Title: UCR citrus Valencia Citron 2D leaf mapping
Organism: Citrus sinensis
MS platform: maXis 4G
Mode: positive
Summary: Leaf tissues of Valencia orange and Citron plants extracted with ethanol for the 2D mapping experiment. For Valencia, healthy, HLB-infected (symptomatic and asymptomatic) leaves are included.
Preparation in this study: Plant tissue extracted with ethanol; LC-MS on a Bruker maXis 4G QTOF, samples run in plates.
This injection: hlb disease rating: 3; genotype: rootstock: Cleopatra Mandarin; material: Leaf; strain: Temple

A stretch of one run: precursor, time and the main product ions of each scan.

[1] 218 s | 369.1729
dominant (above 50% of base peak): m/z 369.1752
major (15-50%): m/z 367.1605 / 359.1584 / 85.0270 / 360.1741 / 145.0470
minor (4-15%): m/z 276.1275 / 351.1683 / 360.6656 / 177.0065 / 288.1469 / 189.0882 / 351.1124 / 345.1567 / 91.0381 / 338.6603 / 248.1432 / 248.1099 / 329.1913 / 214.0998 / 295.1343 / 342.3413

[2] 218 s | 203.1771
dominant (above 50% of base peak): m/z 203.1770
major (15-50%): m/z 147.1150 / 188.1673 / 186.0789
minor (4-15%): m/z 123.1158 / 121.1032 / 127.0518 / 81.0695 / 187.0402 / 105.0684 / 156.0500 / 103.0027

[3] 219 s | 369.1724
dominant (above 50% of base peak): m/z 369.1745
major (15-50%): m/z 360.1689
minor (4-15%): m/z 339.6639 / 270.1467 / 265.1469 / 91.0358 / 209.1037 / 367.1501 / 85.0270 / 187.1111 / 359.1674 / 329.1584 / 120.0428 / 207.0686 / 207.1134 / 288.1497 / 161.1318 / 358.1533 / 276.1294 / 215.0636 / 359.1423 / 175.0380

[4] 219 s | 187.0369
dominant (above 50% of base peak): m/z 187.0379
minor (4-15%): m/z 131.0535 / 143.0460 / 131.0310 / 163.1138 / 163.0957 / 167.0840
trace (below 4%): m/z 168.0733 / 145.0990

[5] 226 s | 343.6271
dominant (above 50% of base peak): m/z 229.0951 / 250.1030 / 241.0952
major (15-50%): m/z 116.9818 / 272.0940 / 302.1069 / 259.1096 / 184.0963 / 98.9744 / 311.1048 / 195.1155 / 298.1191 / 301.0542 / 109.0646 / 271.1204 / 339.2262 / 140.0054 / 315.0865 / 224.0871 / 158.0093 / 194.1121 / 289.1128

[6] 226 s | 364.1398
dominant (above 50% of base peak): m/z 263.0919 / 272.0977 / 280.1107 / 310.1293 / 229.0943 / 250.1014 / 271.1168 / 195.0144 / 238.1062 / 116.9831 / 289.1196
major (15-50%): m/z 293.1016 / 259.1082 / 302.1056 / 232.0894 / 254.0887 / 353.1412 / 177.0076 / 245.0888 / 158.0062 / 159.1172 / 339.2300

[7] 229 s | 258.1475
dominant (above 50% of base peak): m/z 226.1212 / 258.1497
major (15-50%): m/z 227.1245 / 183.0672 / 174.0509
minor (4-15%): m/z 229.0499 / 205.0497 / 184.0785 / 227.0643 / 211.0987 / 230.0494 / 217.0495 / 210.0927 / 167.0692 / 243.0610 / 234.9428 / 175.0634 / 236.9484 / 215.0706 / 127.0361 / 168.0752 / 152.0680

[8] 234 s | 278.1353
dominant (above 50% of base peak): m/z 243.0996
major (15-50%): m/z 189.0523 / 219.1727 / 244.1012
minor (4-15%): m/z 201.0525 / 159.0419 / 221.0472 / 173.0573
trace (below 4%): m/z 243.0571 / 220.1802 / 151.0374 / 187.0347 / 165.8646 / 258.0908 / 134.9412 / 233.0750 / 128.0594 / 131.0490 / 203.0723 / 249.0664 / 261.1420 / 213.0304

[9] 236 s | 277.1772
dominant (above 50% of base peak): m/z 277.1749
major (15-50%): m/z 243.0999 / 219.1692 / 234.9518 / 111.0837 / 257.9643 / 193.0609 / 261.1185 / 203.0715
minor (4-15%): m/z 95.0842 / 99.9888 / 161.1339 / 242.1263 / 119.0832 / 189.1590 / 235.9450 / 269.1120 / 159.1114 / 211.9728 / 81.0667 / 174.0623 / 231.0996

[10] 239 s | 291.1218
dominant (above 50% of base peak): m/z 203.0698 / 291.1241
major (15-50%): m/z 187.0378 / 175.0375 / 204.0709
minor (4-15%): m/z 205.0827 / 245.0760 / 161.0916 / 192.0682 / 216.1132 / 153.0415 / 231.0139 / 269.0842 / 83.0476 / 191.0251 / 281.0827 / 191.1297 / 88.0726 / 130.0614 / 251.0630 / 147.0195 / 115.9974

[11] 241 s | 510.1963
dominant (above 50% of base peak): m/z 262.1422
major (15-50%): m/z 188.0677 / 176.0693 / 244.1331 / 263.1477 / 160.0722
minor (4-15%): m/z 290.0545 / 226.1271 / 227.1231 / 97.0260 / 245.1480 / 507.2202 / 479.1677 / 229.0822 / 433.2081 / 491.6788 / 283.0879 / 289.0616 / 285.0847 / 310.1223 / 264.1312 / 508.5922

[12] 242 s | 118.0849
dominant (above 50% of base peak): m/z 118.0845
minor (4-15%): m/z 97.0058 / 96.9914

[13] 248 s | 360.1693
dominant (above 50% of base peak): m/z 360.1697 / 351.1605
major (15-50%): m/z 351.6633 / 121.1000
minor (4-15%): m/z 329.1689 / 351.1979 / 352.1707 / 123.0783 / 320.1618 / 219.0143 / 146.0483 / 221.0659 / 347.1039 / 337.6716 / 355.1021 / 134.9951 / 177.0676 / 154.0375 / 158.9834 / 163.0777 / 290.1562 / 217.0526

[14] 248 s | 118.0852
dominant (above 50% of base peak): m/z 118.0845
minor (4-15%): m/z 117.0337 / 118.1177 / 116.9704

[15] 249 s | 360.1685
dominant (above 50% of base peak): m/z 351.1633 / 360.1664
major (15-50%): m/z 351.6633 / 121.0988
minor (4-15%): m/z 352.1670 / 342.6630 / 342.1566 / 81.0693 / 258.1169 / 350.1537 / 320.6667 / 259.0448 / 220.1833 / 267.1193 / 352.6530 / 353.1615
trace (below 4%): m/z 351.0934 / 357.1604 / 307.1315 / 237.0257 / 342.1254 / 185.1287

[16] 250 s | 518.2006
dominant (above 50% of base peak): m/z 224.1063 / 242.1147
major (15-50%): m/z 105.0325 / 225.1078
minor (4-15%): m/z 243.1176 / 441.2692 / 459.2793 / 226.1141
trace (below 4%): m/z 518.2026 / 516.2991 / 157.0967 / 423.2503 / 159.1143 / 223.1461 / 274.0773 / 411.2079 / 97.0584 / 133.0519 / 123.9060 / 249.1443 / 173.1001 / 241.1270

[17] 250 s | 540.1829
dominant (above 50% of base peak): m/z 540.1824
major (15-50%): m/z 317.0831
minor (4-15%): m/z 477.2798
trace (below 4%): m/z 224.1060 / 417.2653 / 478.2867 / 318.0879 / 459.2623 / 395.4848 / 221.1437 / 133.0983 / 507.4975 / 399.2495 / 453.9478 / 538.3113 / 313.1765 / 325.1767 / 389.2737 / 360.1640 / 197.1340 / 469.1829 / 187.1425

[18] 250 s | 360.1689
dominant (above 50% of base peak): m/z 351.1643
major (15-50%): m/z 267.1280 / 258.1179 / 342.1544 / 271.1300 / 275.9904 / 345.1732 / 291.1830 / 221.0734 / 221.1085 / 249.0826 / 211.0756 / 259.1144 / 270.0857 / 123.1102 / 202.1650 / 237.0287 / 203.0928 / 287.2042 / 285.1130 / 235.0291 / 294.1037

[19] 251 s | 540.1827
dominant (above 50% of base peak): m/z 540.1839
major (15-50%): m/z 317.0825
trace (below 4%): m/z 507.4984 / 318.0890 / 537.2618 / 127.0377 / 477.2856 / 537.2139 / 143.0860 / 418.2610 / 417.2495 / 537.3088 / 509.9962 / 494.1486 / 168.0933 / 187.1470 / 224.1053 / 408.1384 / 478.2875 / 173.1302 / 198.9115 / 451.4910

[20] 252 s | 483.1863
dominant (above 50% of base peak): m/z 483.1894
major (15-50%): m/z 359.1572 / 350.1487 / 250.1042 / 293.1541 / 393.6529 / 309.1368 / 393.7852 / 145.0526 / 202.9867 / 284.1091 / 481.2835 / 359.6674 / 218.9844 / 229.0860 / 328.1636
minor (4-15%): m/z 286.1512 / 142.9940 / 193.0589 / 269.1230 / 287.2198 / 336.7202

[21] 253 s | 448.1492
dominant (above 50% of base peak): m/z 245.1357 / 431.2252
major (15-50%): m/z 373.1863 / 396.1385 / 224.1061 / 187.0977 / 177.0056 / 158.9854 / 145.0556 / 426.1576 / 229.0793 / 405.1461 / 401.0735
minor (4-15%): m/z 258.2771 / 228.0518 / 213.0819 / 303.1697 / 370.1396 / 111.0408 / 132.9786 / 169.0866 / 315.1167

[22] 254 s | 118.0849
dominant (above 50% of base peak): m/z 118.0847
major (15-50%): m/z 118.1234
minor (4-15%): m/z 117.0712 / 117.9587

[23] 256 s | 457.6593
dominant (above 50% of base peak): m/z 457.6599
major (15-50%): m/z 337.0917 / 105.0324 / 224.1037 / 226.9859 / 346.0883 / 287.0072
minor (4-15%): m/z 244.9936 / 162.0152 / 357.0944 / 225.0292 / 329.0204 / 347.0214 / 225.1084 / 234.0360 / 305.0139 / 362.0339 / 202.9841 / 213.0374 / 280.0638 / 268.9859 / 183.0213

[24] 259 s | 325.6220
dominant (above 50% of base peak): m/z 291.0976 / 238.0849 / 282.1024 / 303.1090
major (15-50%): m/z 294.1023 / 251.0953 / 215.0867 / 255.0647 / 323.1212 / 97.9899 / 314.1180 / 242.0823 / 81.0313 / 260.0923 / 273.0867 / 278.1155 / 216.0681 / 285.1193 / 270.0887 / 198.0817 / 227.0839 / 213.0837

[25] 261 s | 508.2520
dominant (above 50% of base peak): m/z 491.2325 / 289.0544 / 161.0562
major (15-50%): m/z 235.1099 / 369.2074 / 341.2058 / 85.0228 / 245.0608 / 455.2023 / 413.1978 / 465.2316 / 133.0955 / 508.2454 / 289.1196 / 327.1655 / 285.1132 / 277.1472 / 385.2085 / 471.1939 / 157.1061 / 441.3012 / 133.0632

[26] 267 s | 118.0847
dominant (above 50% of base peak): m/z 118.0844
major (15-50%): m/z 98.5142

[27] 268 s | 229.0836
dominant (above 50% of base peak): m/z 229.0849
major (15-50%): m/z 175.0356
minor (4-15%): m/z 187.0374 / 187.0746 / 213.0548 / 141.0674 / 169.0276 / 147.0399 / 197.0929 / 213.0933
trace (below 4%): m/z 179.0701 / 214.0573 / 201.0461 / 105.0197 / 157.0977 / 212.0779 / 121.0616 / 144.0565 / 169.1011 / 196.0989 / 217.0523 / 185.9007

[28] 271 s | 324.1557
dominant (above 50% of base peak): m/z 324.1536
major (15-50%): m/z 105.0318
minor (4-15%): m/z 202.1229
trace (below 4%): m/z 281.0761 / 115.0520 / 135.1157 / 160.1188 / 137.8795 / 266.1197 / 189.9933 / 205.1575 / 132.0770 / 134.0536 / 196.0770 / 200.0481 / 145.1032 / 175.0265 / 294.1388 / 160.0750 / 217.1018 / 271.1055 / 288.0903

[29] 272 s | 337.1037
dominant (above 50% of base peak): m/z 337.1062
major (15-50%): m/z 285.0958 / 282.0961 / 294.9115
minor (4-15%): m/z 294.0817 / 275.1120 / 251.0978 / 81.0304 / 178.1406 / 286.9016 / 301.2135 / 310.8931 / 193.0485 / 265.1349 / 335.2165 / 261.1149 / 273.0918 / 191.1727 / 255.1089 / 289.1151 / 263.1163 / 272.1161

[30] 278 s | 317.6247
dominant (above 50% of base peak): m/z 283.0996
major (15-50%): m/z 238.1020 / 243.0949 / 229.0979 / 239.0952 / 295.1119 / 252.0982
minor (4-15%): m/z 234.0907 / 135.0784 / 274.0997 / 216.1227 / 155.0554 / 221.0926 / 284.1136 / 215.0917 / 216.0893 / 253.0911 / 261.1030 / 187.0711 / 159.1147 / 220.0932 / 233.1004

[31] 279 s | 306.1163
dominant (above 50% of base peak): m/z 229.0942 / 259.0955 / 252.0976 / 283.1002
major (15-50%): m/z 221.1057 / 197.0847 / 267.0608 / 152.0298 / 222.0878 / 182.1069 / 217.0866 / 295.1045 / 291.0487 / 139.9987 / 135.0817 / 185.1405 / 256.0892 / 133.0567 / 239.1044 / 259.0298 / 265.0827 / 141.0353

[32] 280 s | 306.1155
dominant (above 50% of base peak): m/z 134.0581
major (15-50%): m/z 259.0876 / 283.1028 / 238.1076 / 123.1125 / 191.0807 / 306.1172 / 267.0573 / 239.0876 / 291.1013 / 121.0270 / 95.0118
minor (4-15%): m/z 284.0386 / 293.0844 / 304.0589 / 204.0376 / 198.0932 / 202.0591 / 188.0507 / 234.0935 / 171.0526 / 189.0205

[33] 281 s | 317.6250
dominant (above 50% of base peak): m/z 283.0973 / 282.0927
major (15-50%): m/z 243.0984 / 294.0999 / 149.0577 / 221.0846 / 145.0265 / 252.1023 / 199.1164 / 253.0868 / 222.1391 / 222.1026 / 273.1174 / 207.0722
minor (4-15%): m/z 181.0894 / 161.0547 / 257.1266 / 265.0508 / 231.1073 / 295.0982 / 306.1145 / 168.0269

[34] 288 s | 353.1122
dominant (above 50% of base peak): m/z 353.1129
major (15-50%): m/z 298.0576
minor (4-15%): m/z 323.0672 / 134.0592 / 306.1564 / 311.1079 / 351.1228 / 338.0901 / 212.9195 / 307.0725 / 351.2092 / 122.1071 / 295.0764 / 175.0875 / 190.0974 / 323.0366 / 210.9777 / 299.0703 / 135.0661 / 321.0956
trace (below 4%): m/z 264.0694 / 195.0262

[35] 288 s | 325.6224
dominant (above 50% of base peak): m/z 95.0148 / 322.0815 / 294.1099 / 302.0907 / 145.9884 / 191.0612 / 294.0730 / 223.0774 / 156.0394 / 161.0651 / 291.2332 / 282.0967 / 305.1043 / 119.0870 / 200.1139 / 234.0777 / 285.1013 / 282.0776
major (15-50%): m/z 158.1090 / 101.0424 / 203.0647 / 296.0851

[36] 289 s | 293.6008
dominant (above 50% of base peak): m/z 282.0927
major (15-50%): m/z 237.0596 / 147.0442 / 165.0833 / 233.0311 / 95.0609 / 192.1331 / 219.1265 / 222.1366 / 284.8285 / 149.0931 / 215.0316 / 228.0530 / 269.1133
minor (4-15%): m/z 95.0136 / 291.0980 / 195.0641 / 213.0554 / 80.0242 / 255.0999 / 155.9931 / 133.0587

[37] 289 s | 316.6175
dominant (above 50% of base peak): m/z 282.0919
major (15-50%): m/z 294.1025
minor (4-15%): m/z 273.0917 / 291.0946 / 149.0591 / 285.0988 / 260.0961 / 251.0951 / 283.0977
trace (below 4%): m/z 221.0744 / 305.1076 / 159.1129 / 161.0568 / 202.0799 / 284.7900 / 192.0777 / 175.0350 / 272.1024 / 303.1068 / 246.1015 / 269.1116 / 95.0120

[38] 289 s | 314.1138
dominant (above 50% of base peak): m/z 282.0922
major (15-50%): m/z 294.1034 / 291.0968 / 149.0621
minor (4-15%): m/z 305.1073 / 260.0946 / 282.0608 / 251.0991 / 157.0943 / 244.0780 / 273.0894 / 268.0957 / 206.1017 / 165.0718 / 215.0795 / 228.0757 / 257.7666 / 238.0860 / 200.0807 / 193.0844 / 145.0605 / 209.0913

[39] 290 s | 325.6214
dominant (above 50% of base peak): m/z 282.0876 / 271.0885 / 302.0896
major (15-50%): m/z 109.0692 / 269.1003 / 183.0745 / 251.0959 / 209.0644 / 246.0841 / 241.0510 / 296.1037 / 237.1302 / 186.0878 / 296.9399 / 130.9775 / 155.0797 / 181.0409 / 192.0489 / 198.0708 / 259.0871 / 97.9674 / 297.1035

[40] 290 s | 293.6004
dominant (above 50% of base peak): m/z 282.0893
minor (4-15%): m/z 111.9784 / 171.0782 / 223.0705 / 219.1314 / 241.0901 / 273.8211 / 200.0559 / 205.0689 / 203.0478 / 281.7458 / 162.0774 / 283.1023 / 215.0527 / 255.0981 / 252.1544 / 273.0842 / 184.0852 / 208.0585 / 229.1026 / 269.1174 / 284.0953

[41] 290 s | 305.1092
dominant (above 50% of base peak): m/z 282.0923
major (15-50%): m/z 303.1069 / 231.0692 / 294.1125 / 193.0855 / 220.0725 / 178.0783 / 134.0630 / 199.0682 / 219.0617 / 216.0956 / 252.0907 / 153.0899 / 260.0946 / 282.7904 / 296.0995
minor (4-15%): m/z 206.0786 / 291.1078 / 210.0364 / 197.0713 / 243.0771 / 133.0589

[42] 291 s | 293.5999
dominant (above 50% of base peak): m/z 282.0914
major (15-50%): m/z 291.0978
minor (4-15%): m/z 282.0604 / 112.0891 / 181.0634 / 260.0987 / 189.0897 / 214.0684 / 216.1186 / 274.0824 / 171.0858 / 242.0855 / 270.0724 / 191.0264 / 225.0421 / 250.0646 / 157.0171 / 167.0669 / 142.0152 / 195.0841 / 199.0247 / 268.0988

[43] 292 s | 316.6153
dominant (above 50% of base peak): m/z 282.0903
minor (4-15%): m/z 294.1000 / 149.0600 / 305.1090 / 291.1090 / 273.0867 / 268.0934 / 260.0988 / 269.1027 / 207.0797 / 259.0885 / 251.0966 / 224.0876
trace (below 4%): m/z 110.9770 / 283.0905 / 159.1137 / 229.0970 / 185.0538 / 202.0853 / 202.7895 / 303.0952 / 295.1087

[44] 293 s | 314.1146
dominant (above 50% of base peak): m/z 282.0918
major (15-50%): m/z 149.0556
minor (4-15%): m/z 295.0756 / 251.1650 / 150.0674 / 267.2063 / 153.0337 / 156.1034 / 295.1245 / 173.0583 / 221.9196 / 238.1035 / 126.1022 / 273.0986 / 268.8377 / 281.1057 / 248.9192 / 300.9130 / 261.0824 / 282.3157 / 177.0351 / 291.1073

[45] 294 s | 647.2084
dominant (above 50% of base peak): m/z 647.2090 / 134.0585
major (15-50%): m/z 399.1546 / 152.0692
minor (4-15%): m/z 166.0457 / 234.1118 / 135.0601 / 116.0458 / 199.0915 / 364.1003 / 105.0173 / 147.0287
trace (below 4%): m/z 159.0311 / 133.0273 / 133.0525 / 153.0701 / 309.7703 / 229.0900 / 483.0247 / 363.1324 / 127.0365 / 346.0837

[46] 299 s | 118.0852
dominant (above 50% of base peak): m/z 118.0833
minor (4-15%): m/z 106.9948 / 78.9816 / 96.9929

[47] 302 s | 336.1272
dominant (above 50% of base peak): m/z 269.1048 / 177.0574 / 81.0691 / 323.0951 / 152.9897 / 130.9994 / 215.1414 / 259.1041 / 276.9008
major (15-50%): m/z 209.0873 / 159.9982 / 213.1648 / 229.0989 / 275.8223 / 262.1325 / 304.1765 / 234.0888 / 251.0905 / 330.0662 / 203.0985 / 230.1012 / 252.0418

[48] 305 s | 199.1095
dominant (above 50% of base peak): m/z 199.1107 / 174.9706
major (15-50%): m/z 176.9748 / 176.0087 / 156.9593 / 192.9822 / 129.0721 / 181.1065
minor (4-15%): m/z 184.0904 / 157.0690 / 158.0009 / 181.9884 / 158.9715 / 180.1019 / 194.9969 / 156.1286 / 159.0106 / 179.0794 / 185.0039 / 159.0799 / 116.9732 / 171.0847

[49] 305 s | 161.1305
dominant (above 50% of base peak): m/z 161.1302
minor (4-15%): m/z 129.0641 / 91.0519 / 130.0689 / 119.0848 / 135.1176 / 116.0605 / 116.0914 / 150.0072 / 145.0903 / 150.0511 / 102.0114

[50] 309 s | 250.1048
dominant (above 50% of base peak): m/z 250.1036
major (15-50%): m/z 151.0606 / 134.0579 / 152.0664 / 151.0824
minor (4-15%): m/z 81.0401 / 175.1430 / 248.1284 / 211.0744 / 110.0309 / 227.0554 / 228.1013 / 232.1618 / 85.0265 / 245.1016 / 184.9706 / 225.9805 / 188.0257 / 227.9556 / 210.9545 / 187.1518 / 241.1317

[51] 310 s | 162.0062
dominant (above 50% of base peak): m/z 105.0703 / 119.0800
major (15-50%): m/z 117.0550 / 133.9750 / 139.9737 / 155.9688

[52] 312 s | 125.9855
dominant (above 50% of base peak): m/z 84.9578
minor (4-15%): m/z 102.9674 / 120.9575

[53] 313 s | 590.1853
dominant (above 50% of base peak): m/z 120.0430 / 590.1872 / 342.1339
major (15-50%): m/z 204.0995 / 127.0371 / 205.0835 / 572.1799
minor (4-15%): m/z 588.1791 / 161.0944 / 384.1447 / 228.0642 / 554.1648 / 340.1129 / 159.0236 / 187.0955 / 210.0531 / 121.0298 / 85.0272 / 343.1325 / 145.0468 / 160.1111 / 129.0134

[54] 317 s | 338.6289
dominant (above 50% of base peak): m/z 337.1050 / 98.9739
major (15-50%): m/z 234.0943 / 158.0115 / 216.1164 / 134.9952 / 243.0934 / 116.9853 / 140.0013 / 176.0158 / 238.1010 / 233.1290 / 282.1173
minor (4-15%): m/z 263.1423 / 153.0030 / 229.1024 / 211.0817 / 201.0679 / 285.1131 / 250.1028 / 274.0922 / 295.0912

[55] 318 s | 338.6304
dominant (above 50% of base peak): m/z 337.1023 / 158.0107 / 98.9734 / 234.0885
major (15-50%): m/z 243.0933 / 216.1117 / 116.9844 / 229.0990 / 176.0213 / 135.0788 / 134.9951 / 282.1062 / 140.0000 / 153.0055 / 225.0842 / 273.1024 / 195.0725 / 159.0823 / 304.1046 / 171.0786 / 267.1021 / 250.0984

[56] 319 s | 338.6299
dominant (above 50% of base peak): m/z 234.0905 / 337.1019 / 158.0088
major (15-50%): m/z 273.1081 / 176.0211 / 243.0920 / 282.1100 / 116.9829 / 216.1140 / 134.9961 / 259.1048 / 189.1706 / 225.0865 / 98.9723 / 217.1193 / 153.0103 / 215.1180 / 214.0725 / 119.0829 / 135.0784 / 211.0848
minor (4-15%): m/z 159.1225

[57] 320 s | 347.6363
dominant (above 50% of base peak): m/z 134.9939 / 336.1190 / 233.0634 / 324.1003 / 267.0263
major (15-50%): m/z 190.0748 / 208.0929 / 256.0901 / 173.9863 / 185.0936 / 329.8912 / 214.8779 / 234.0923 / 175.1097 / 339.2281 / 148.9991 / 192.0754 / 243.0065 / 264.1048 / 295.1187 / 157.0927 / 160.0288

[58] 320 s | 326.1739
dominant (above 50% of base peak): m/z 308.1654 / 105.0329 / 187.1122 / 326.1761
major (15-50%): m/z 205.1231 / 297.1093
minor (4-15%): m/z 159.0828 / 215.0675 / 309.1700 / 210.9136 / 308.1286 / 106.0329 / 172.0826 / 185.0454 / 202.1237 / 285.1145 / 307.1176 / 131.0460 / 191.0260 / 216.0364 / 195.0995 / 281.0666

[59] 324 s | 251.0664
dominant (above 50% of base peak): m/z 251.0661
trace (below 4%): m/z 134.0580

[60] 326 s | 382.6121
dominant (above 50% of base peak): m/z 371.1040 / 266.0691
major (15-50%): m/z 275.0744 / 380.1080 / 257.0636 / 303.0536 / 229.0843 / 362.1002
minor (4-15%): m/z 372.1056 / 175.0371 / 211.0730 / 285.0408 / 321.0628 / 187.0382 / 230.0874 / 381.1103 / 304.0540 / 248.0583 / 267.0754 / 213.0526
trace (below 4%): m/z 155.0832 / 121.0253

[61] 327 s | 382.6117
dominant (above 50% of base peak): m/z 371.1036 / 266.0679
major (15-50%): m/z 380.1097 / 275.0735 / 257.0646 / 303.0535 / 362.0994
minor (4-15%): m/z 229.0828 / 381.1110 / 285.0412 / 211.0729 / 321.0627 / 372.1034 / 175.0379 / 371.3338
trace (below 4%): m/z 267.0724 / 304.0591 / 248.0552 / 187.0365 / 161.0366 / 185.0582 / 155.0830

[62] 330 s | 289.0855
dominant (above 50% of base peak): m/z 275.0737 / 266.0697
major (15-50%): m/z 257.0633 / 229.0850
minor (4-15%): m/z 251.0661 / 287.0839 / 175.0375 / 276.0721 / 267.0725 / 248.0590 / 211.0753 / 285.0435 / 155.0830 / 269.0770 / 213.0542 / 187.0373
trace (below 4%): m/z 278.0775 / 201.0517 / 277.0679 / 271.2231 / 284.0799 / 168.0536

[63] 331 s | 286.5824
dominant (above 50% of base peak): m/z 275.0753 / 266.0690
major (15-50%): m/z 257.0629
minor (4-15%): m/z 229.0840 / 175.0402 / 273.0735 / 285.0435 / 248.0577 / 211.0661 / 269.0081 / 279.0498 / 274.0780 / 251.2073 / 266.3102 / 221.0458
trace (below 4%): m/z 271.2207 / 99.0801 / 257.2881 / 230.0557 / 253.0240 / 247.0741 / 271.9231
